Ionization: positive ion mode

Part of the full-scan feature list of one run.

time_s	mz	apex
157	158.968	9.8e1
157	112.961	1.0e1
157	149.954	9.5e0
158	111.027	2.0e1
158	114.076	1.3e1
158	171.994	8.1e0
158	151.085	4.1e0
158	102.093	8.1e0
159	158.013	9.1e0
159	132.102	4.1e0
160	113.968	5.9e1
161	141.965	4.9e1
162	111.017	1.7e1
162	117.935	7.8e0
162	157.036	4.1e0
163	185.954	3.0e0
163	173.126	1.6e1
163	201.128	9.7e0
163	120.081	5.8e0
163	127.974	3.0e0
164	107.076	3.0e0
165	171.039	9.1e0
165	288.218	3.0e0
166	177.059	8.1e0
167	484.208	2.0e0
167	102.092	1.1e1
167	111.520	3.0e0
168	114.972	1.5e1
168	115.974	1.4e1
169	139.024	9.1e0
169	112.016	7.7e0
169	110.026	6.1e0
170	203.145	7.3e1
170	113.966	5.1e1
170	233.154	6.1e1
170	114.076	2.1e1
170	322.131	4.1e0
171	128.956	4.8e1
171	159.037	3.3e1
171	599.156	7.1e0
172	130.970	5.7e1
172	158.006	1.1e1
173	184.973	9.1e0
173	452.163	4.1e0
174	100.509	5.1e0
174	163.100	5.1e0
175	117.096	3.0e0
175	243.132	2.9e1
175	112.972	1.0e1
176	135.106	5.9e1
176	229.157	1.8e1
176	170.088	4.1e0
177	139.027	1.5e1
177	142.968	5.9e0
177	145.934	1.1e1
178	111.028	2.6e1
178	139.992	5.1e0
179	186.954	1.5e1
180	115.965	1.1e1
180	102.089	4.1e0
181	116.084	4.1e0
181	156.979	8.4e0
182	114.071	1.3e1
182	126.973	7.1e0
183	163.060	4.1e0
183	501.131	9.9e1
183	149.963	6.8e0
184	117.940	9.6e0
184	113.969	6.2e1
184	137.970	5.1e0
184	100.012	2.0e0
185	171.996	1.1e1
185	235.150	9.5e1
185	114.971	1.2e1
186	186.966	3.7e1
186	259.043	1.4e1
187	158.966	8.0e1
187	229.160	6.7e1
187	112.027	8.3e0
188	112.956	9.8e0
188	361.198	6.1e0
188	102.090	7.1e0
189	111.024	2.4e1
190	112.023	8.1e0
192	128.957	5.0e1
192	141.967	4.5e1
192	304.195	1.1e1
192	159.968	8.1e0
193	100.515	5.5e0
193	130.972	4.5e1
194	406.144	7.0e1
194	139.035	1.5e1
194	166.089	1.4e1
194	302.130	2.8e1
194	169.986	8.1e0
194	787.120	4.1e0
195	113.967	5.8e1
195	111.983	1.1e1
195	115.968	1.2e1
196	141.965	4.3e1
197	743.204	1.1e1
197	221.074	4.1e0
197	149.955	8.4e0
197	102.088	8.1e0
197	258.896	6.1e0
198	158.966	8.4e1
198	115.962	1.2e1
198	114.982	8.1e0
198	149.055	6.1e0
198	186.958	2.6e1
199	128.957	5.1e1
200	112.967	1.1e1
201	145.936	1.3e1
201	117.961	9.1e0
201	113.968	5.9e1
201	139.988	7.7e0
203	139.020	8.1e0
203	149.046	6.1e0
203	433.227	4.1e0
203	114.076	1.1e1
203	158.000	6.1e0
205	172.003	9.1e0
206	111.985	1.6e1
206	102.094	9.1e0
207	115.971	1.4e1
208	159.969	8.1e0
211	182.999	6.9e0
211	112.964	1.6e1
211	116.068	8.1e0
212	158.971	8.7e1
212	313.058	3.0e0
212	120.084	3.0e0
213	127.075	2.5e1
213	163.088	8.0e0
214	139.035	1.2e1
215	111.024	3.1e1
215	186.959	2.1e1
216	403.217	4.1e0
216	584.185	1.0e2
216	1215.248	6.9e1
216	156.966	1.0e1
217	564.142	3.2e1
217	600.172	7.1e0
217	437.182	3.3e1
218	694.085	1.5e1
218	107.067	5.1e0
218	102.095	8.1e0
218	149.035	8.1e0
219	128.958	5.3e1
219	112.018	1.2e1
219	368.131	1.1e1
220	139.024	4.1e0
221	100.515	8.1e0
222	158.969	1.0e2
222	126.959	9.1e0
223	111.985	1.7e1
224	113.965	4.3e1
224	169.978	9.1e0
225	186.960	3.2e1
225	114.074	1.3e1
226	114.977	1.4e1
227	1773.339	1.0e1
228	1163.333	4.7e1
228	608.117	9.0e1
228	614.148	6.7e1
228	681.085	5.8e1
228	724.078	2.7e1
229	601.122	1.3e1
229	114.077	1.1e1
229	680.085	7.8e1
229	611.153	1.3e1
229	1185.306	1.2e1
230	154.971	4.1e0
230	182.988	9.1e0
231	245.193	1.0e2
231	1162.323	7.1e1
232	130.971	5.0e1
232	115.963	7.4e0
232	647.142	6.7e0
234	186.961	3.2e1
235	233.089	6.4e1
236	1222.337	7.5e1
236	1277.239	5.1e1
236	130.973	5.0e1
237	171.156	6.9e0
237	110.016	9.7e0
238	111.017	2.6e1
238	177.070	5.1e0
239	557.269	3.3e1
240	158.967	1.0e2
241	337.061	9.2e1
241	128.953	4.3e1
241	227.174	8.1e0
242	111.023	4.2e1
242	100.507	7.1e0
243	102.096	1.2e1
244	665.092	6.3e1
244	1746.293	5.7e1
244	619.091	6.0e1
245	957.164	9.9e1
